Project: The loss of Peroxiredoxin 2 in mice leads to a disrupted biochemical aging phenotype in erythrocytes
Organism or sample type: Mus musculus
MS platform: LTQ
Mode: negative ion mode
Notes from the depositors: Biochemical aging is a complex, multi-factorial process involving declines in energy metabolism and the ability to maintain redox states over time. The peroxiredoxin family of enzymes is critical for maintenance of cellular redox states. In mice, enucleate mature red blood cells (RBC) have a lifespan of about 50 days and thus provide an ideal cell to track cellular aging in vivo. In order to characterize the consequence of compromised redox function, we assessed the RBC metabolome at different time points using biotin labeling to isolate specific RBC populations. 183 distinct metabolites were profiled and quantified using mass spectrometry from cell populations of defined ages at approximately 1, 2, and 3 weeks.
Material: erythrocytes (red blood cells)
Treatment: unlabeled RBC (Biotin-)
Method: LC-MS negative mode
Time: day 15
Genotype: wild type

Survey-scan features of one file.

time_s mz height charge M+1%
338 315.7 1.3e5 - -
338 500.3 6.4e4 - -
338 807.7 5.4e4 - -
338 836.2 4.2e4 - -
338 633.3 3.4e4 - -
338 820.2 3.3e4 - -
338 660.1 2.8e4 1 54
338 482.4 1.4e4 - -
338 200.2 1.4e4 - -
338 105.6 2.3e4 - -
338 819.7 2.0e4 - -
339 602.2 1.9e5 1 32
339 833.7 5.6e4 - -
339 600.5 3.1e4 - -
339 343.4 1.8e4 - -
339 283.3 5.8e6 1 20
339 566.9 2.8e5 1 26
339 601.4 6.2e4 - -
339 328.8 5.4e4 - -
339 407.4 2.0e4 - -
339 151.1 1.9e4 - -
339 887.0 1.4e4 - -
340 808.2 3.7e4 1 58
340 807.4 2.1e4 - -
340 876.6 1.6e4 - -
340 690.6 1.5e4 - -
340 222.2 1.4e4 - -
340 252.5 1.3e4 - -
341 349.4 1.6e4 - -
341 526.6 1.4e4 - -
341 172.5 3.7e4 - -
341 309.4 3.6e4 1 29
341 855.4 2.6e4 - -
342 794.1 2.2e4 1 35
342 528.5 2.0e4 - -
342 514.7 1.7e4 - -
342 856.0 5.7e4 - -
342 496.8 5.0e4 1 45
342 842.1 3.2e4 1 61
342 453.2 2.6e4 - -
342 517.5 1.8e4 - -
342 496.0 1.6e4 - -
342 469.2 1.5e4 1 41
342 861.3 1.4e4 - -
343 834.4 9.9e4 1 49
343 347.4 2.0e4 - -
343 417.4 1.5e4 - -
343 761.6 1.9e4 - -
343 857.0 3.2e4 1 45
344 219.2 1.5e5 1 15
344 405.5 1.8e4 - -
344 355.3 1.5e4 - -
344 334.6 2.6e4 1 29
344 333.5 2.6e4 - -
344 862.2 1.5e4 - -
345 172.4 2.9e4 - -
345 478.2 1.9e4 - -
345 423.4 1.6e4 - -
345 872.9 1.4e4 - -
345 778.1 2.1e4 1 66
345 528.3 2.9e4 1 29
345 293.2 1.9e4 1 33
346 593.9 2.3e4 1 45
346 339.4 2.1e4 - -
346 452.4 1.6e4 - -
346 580.1 1.5e4 1 40
346 740.5 1.5e4 - -
346 297.3 3.6e4 - -
346 443.3 2.4e4 1 46
347 245.3 3.4e4 1 18
347 776.2 2.7e4 - -
347 330.7 2.3e4 - -
347 498.0 2.0e4 - -
347 627.3 1.8e4 - -
347 329.4 1.6e4 - -
348 760.7 4.2e4 - -
348 777.0 4.1e4 - -
348 792.5 1.7e4 - -
348 793.6 1.6e4 - -
348 646.6 2.5e4 - -
348 762.0 2.4e4 - -
348 776.0 3.7e4 - -
348 332.4 3.3e4 - -
348 763.1 2.1e4 - -
349 710.9 3.0e4 - -
349 738.4 2.2e4 - -
349 617.9 2.2e4 - -
349 478.4 4.0e4 1 25
349 875.6 3.0e4 - -
349 773.7 1.7e4 - -
349 691.1 1.3e4 - -
349 774.9 5.1e4 - -
350 536.5 2.3e4 1 57
350 761.7 2.2e4 - -
350 593.9 3.0e4 1 24
350 580.1 1.5e4 - -
351 861.1 3.2e4 1 55
352 812.4 3.4e4 - -
352 350.7 7.8e4 1 25
352 349.7 2.8e4 - -
352 346.4 6.6e4 - -
352 762.6 1.8e4 - -
353 830.8 1.5e4 - -
353 837.2 1.4e4 - -
354 810.4 2.0e5 1 46
354 845.8 2.3e4 - -
354 822.2 1.5e4 - -
354 860.0 5.4e4 - -
354 185.2 3.4e4 - -
355 311.4 1.0e5 1 25
355 788.5 1.9e4 - -
355 789.5 3.4e4 - -
355 859.2 2.0e4 - -
355 649.6 2.7e4 - -
355 846.2 2.5e4 1 64
356 473.9 5.7e4 1 34
356 459.7 3.2e4 - -
358 648.6 4.8e4 - -
358 620.6 2.5e4 - -
358 183.2 2.5e4 - -
358 345.3 2.4e5 - -
358 618.6 1.9e4 1 45
358 857.5 1.6e4 1 86
359 367.4 2.5e4 1 36
359 106.0 1.5e4 - -
360 555.3 1.8e4 - -
360 874.6 4.4e4 - -
360 339.3 2.7e4 1 32
360 766.5 1.6e4 - -
360 486.0 1.4e4 - -
360 480.3 8.7e4 1 35
360 885.5 6.2e4 1 57
360 570.0 4.4e4 1 32
360 556.0 4.0e4 1 23
360 541.7 3.9e4 1 23
360 859.4 1.9e4 - -
360 500.0 1.8e4 - -
361 647.7 1.7e4 - -
362 330.6 1.9e4 - -
362 884.9 1.6e4 - -
363 278.3 1.6e4 - -
364 166.1 1.9e4 - -
364 718.6 1.5e4 - -
364 857.9 1.4e4 - -
364 164.1 2.4e4 - -
364 791.5 1.5e4 - -
364 650.7 1.5e4 - -
365 106.8 9.4e4 - -
365 806.4 2.8e4 1 60
366 135.1 1.9e4 - -
366 396.8 1.8e4 - -
366 281.3 2.6e4 - -
367 330.7 1.9e4 - -
367 173.1 7.6e4 - -
367 884.0 2.1e4 - -
368 805.8 1.3e4 - -
369 186.1 5.1e4 - -
369 277.2 3.0e4 - -
369 831.0 2.3e4 - -
369 790.6 1.9e4 - -
369 805.0 1.4e4 - -
369 832.5 1.4e5 1 47
370 165.1 4.3e4 - -
370 831.7 1.4e5 - -
370 184.1 3.1e4 - -
371 833.8 4.1e4 - -
371 465.4 1.2e5 1 31
371 559.5 2.4e4 - -
371 782.4 7.0e4 1 48
371 526.4 1.6e4 - -
371 820.2 1.3e4 - -
372 759.6 3.8e4 - -
372 835.5 2.0e4 - -
373 818.1 6.6e4 1 41
374 833.5 5.3e4 - -
374 106.1 2.5e4 - -
375 873.6 5.6e4 - -
375 764.5 3.8e4 1 54
375 409.4 1.4e5 1 33
376 854.4 1.0e5 1 55
376 429.4 1.9e4 1 38
376 876.6 1.3e4 1 61
377 425.2 1.3e4 - -
378 159.1 4.2e4 - -
378 243.0 1.5e4 - -
378 145.0 1.5e5 - -
378 228.9 2.7e4 - -
379 161.1 1.6e4 - -
381 146.1 1.3e4 - -
381 213.2 1.2e6 1 14
381 254.4 1.8e5 - -
381 199.2 1.9e4 - -
381 163.2 2.0e4 - -
382 190.3 3.5e4 1 18
382 215.2 1.6e4 - -
382 252.5 1.4e4 - -
383 158.3 2.5e4 - -
383 106.4 1.5e4 - -
383 258.9 1.4e4 - -
391 133.2 7.7e4 - -
